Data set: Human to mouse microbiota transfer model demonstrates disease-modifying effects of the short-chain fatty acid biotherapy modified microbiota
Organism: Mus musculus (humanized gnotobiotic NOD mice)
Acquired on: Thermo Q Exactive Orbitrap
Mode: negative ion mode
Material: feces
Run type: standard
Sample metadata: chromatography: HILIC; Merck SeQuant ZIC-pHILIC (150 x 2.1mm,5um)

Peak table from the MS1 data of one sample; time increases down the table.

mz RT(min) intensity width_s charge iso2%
395.854 4.71 3.5e4 20 - -
434.844 4.71 3.5e4 28 - -
326.851 4.71 3.4e4 11 - -
160.083 4.71 3.1e4 34 - -
151.015 4.73 1.5e5 8 - -
136.052 4.73 1.2e5 7 - -
163.062 4.73 1.0e5 8 - -
121.052 4.73 9.7e4 7 - -
148.052 4.73 9.1e4 9 - -
347.886 4.73 7.5e4 34 - -
378.886 4.73 7.0e4 32 - -
134.036 4.73 6.8e4 13 - -
152.038 4.73 5.6e4 9 - -
147.067 4.73 5.4e4 8 - -
290.029 4.73 5.4e4 55 - -
440.886 4.73 4.9e4 43 - -
286.890 4.73 4.8e4 27 - -
360.888 4.73 4.6e4 18 - -
121.041 4.73 3.9e4 36 - -
127.051 4.73 3.7e4 8 - -
375.868 4.73 3.1e4 19 - -
522.806 4.74 8.6e4 34 - -
339.062 4.74 6.2e4 16 - -
109.029 4.74 5.9e4 8 - -
145.971 4.74 5.4e4 47 - -
278.065 4.74 5.3e4 15 - -
119.035 4.74 5.1e4 9 - -
462.869 4.74 4.2e4 16 - -
226.145 4.74 3.4e4 12 - -
199.116 4.74 2.9e4 8 - -
652.788 4.74 2.9e4 7 - -
281.161 4.76 1.2e5 17 - -
212.129 4.76 7.2e4 12 - -
379.881 4.76 7.2e4 27 - -
151.010 4.76 5.2e4 5 - -
348.882 4.76 5.0e4 32 - -
298.190 4.76 4.1e4 47 - -
160.040 4.76 3.8e4 17 - -
495.323 4.76 3.2e4 5 - -
221.996 4.76 3.0e4 15 - -
93.034 4.77 7.6e4 21 - -
105.046 4.77 3.0e4 5 - -
217.108 4.79 5.5e4 16 - -
117.056 4.80 9.9e4 20 - -
173.082 4.80 8.6e4 18 - -
140.072 4.82 3.5e4 7 - -
190.051 4.85 3.2e4 12 - -
211.098 4.85 2.9e4 8 - -
523.974 4.87 7.8e4 10 - -
561.929 4.87 3.7e4 7 - -
158.944 4.87 3.5e4 44 - -
112.990 4.88 3.9e4 8 - -
440.995 4.90 5.8e4 8 - -
433.982 4.90 5.7e4 9 - -
102.056 4.90 4.5e4 20 - -
451.295 4.90 4.0e4 9 - -
355.093 4.91 9.9e4 20 - -
629.938 4.91 6.2e4 12 - -
165.019 4.91 5.3e4 49 - -
292.063 4.91 4.3e4 8 - -
386.237 4.91 3.9e4 11 - -
143.035 4.93 1.6e5 16 - -
715.470 4.93 1.3e5 31 - -
417.170 4.93 7.1e4 8 - -
501.992 4.93 6.3e4 10 - -
264.041 4.93 6.2e4 10 - -
315.182 4.93 6.2e4 9 - -
286.022 4.93 5.8e4 7 - -
418.010 4.94 1.0e5 9 - -
455.966 4.94 8.5e4 12 - -
115.067 4.94 7.5e4 6 - -
306.038 4.94 6.8e4 9 - -
242.059 4.94 6.5e4 6 - -
139.007 4.94 5.7e4 16 - -
228.075 4.94 5.2e4 7 - -
142.051 4.94 4.1e4 25 - -
98.025 4.94 3.7e4 28 - -
269.078 4.96 1.7e5 8 - -
545.956 4.96 1.5e5 14 - -
183.103 4.96 1.4e5 20 - -
350.002 4.96 1.2e5 9 - -
658.417 4.96 9.9e4 8 - -
585.081 4.96 9.8e4 7 - -
519.107 4.96 9.5e4 6 - -
419.006 4.96 7.2e4 7 - -
541.117 4.96 6.2e4 6 - -
139.076 4.96 5.4e4 12 - -
170.997 4.96 4.1e4 6 - -
473.969 4.96 4.0e4 7 - -
479.117 4.97 1.6e5 8 - -
389.994 4.97 9.4e4 9 - -
177.056 4.97 5.3e4 7 - -
262.040 4.97 5.2e4 8 - -
239.140 4.99 1.5e5 130 - -
714.475 4.99 1.2e5 14 - -
395.125 4.99 5.9e4 9 - -
206.120 5.01 1.6e5 5 - -
95.980 5.01 1.4e5 82 - -
300.181 5.02 1.6e5 6 - -
160.062 5.02 8.2e4 5 - -
